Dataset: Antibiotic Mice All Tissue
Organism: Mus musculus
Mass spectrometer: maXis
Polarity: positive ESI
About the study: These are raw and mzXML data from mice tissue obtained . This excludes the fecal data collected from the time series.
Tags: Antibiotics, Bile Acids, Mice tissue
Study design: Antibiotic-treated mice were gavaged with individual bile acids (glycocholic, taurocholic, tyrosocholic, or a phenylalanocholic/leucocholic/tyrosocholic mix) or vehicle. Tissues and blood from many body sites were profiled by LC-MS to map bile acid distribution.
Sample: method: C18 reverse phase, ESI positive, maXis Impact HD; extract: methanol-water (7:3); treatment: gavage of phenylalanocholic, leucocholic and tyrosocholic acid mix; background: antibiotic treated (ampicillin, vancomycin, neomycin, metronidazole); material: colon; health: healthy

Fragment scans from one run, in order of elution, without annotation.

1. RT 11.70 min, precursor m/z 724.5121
mz,intensity
685.4360,100
686.4389,36
687.4393,12
685.3345,6
607.3895,6
664.4554,5
551.3141,5
663.4592,4
176.0584,3
251.1349,3
137.1294,3
552.3149,3
260.8161,3
495.2653,3
191.9840,3
249.8812,3

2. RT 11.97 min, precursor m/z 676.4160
mz,intensity
560.5039,100
561.5003,28
560.4315,13
560.3870,5
80.9502,5
284.2533,5
198.8677,5
615.5897,4

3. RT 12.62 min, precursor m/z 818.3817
mz,intensity
641.5124,100
642.5074,76
198.8644,70
196.8641,41
206.8931,30
615.4834,23
226.9498,20
254.8204,20
813.6146,19
256.8215,19
158.9623,18
200.8615,16
814.6392,15
589.4723,15
208.8903,15
643.5247,13
135.0043,12
80.9467,11
699.4693,11
703.0096,10
814.5938,10
353.0530,9

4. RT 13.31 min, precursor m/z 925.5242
mz,intensity
337.2731,100
338.2783,32
339.2769,17
340.3041,8
292.0042,7
335.2573,6
338.2110,6
111.1159,6
273.2411,6
473.2645,6

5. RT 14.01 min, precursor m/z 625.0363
mz,intensity
622.0301,100
623.0329,26
540.0072,12
477.9915,5
558.0165,4
393.9702,3
455.9891,3
541.0150,2
415.9727,2
413.9737,2
475.9953,2
331.9521,2
351.9579,1
289.9451,1
290.9278,1
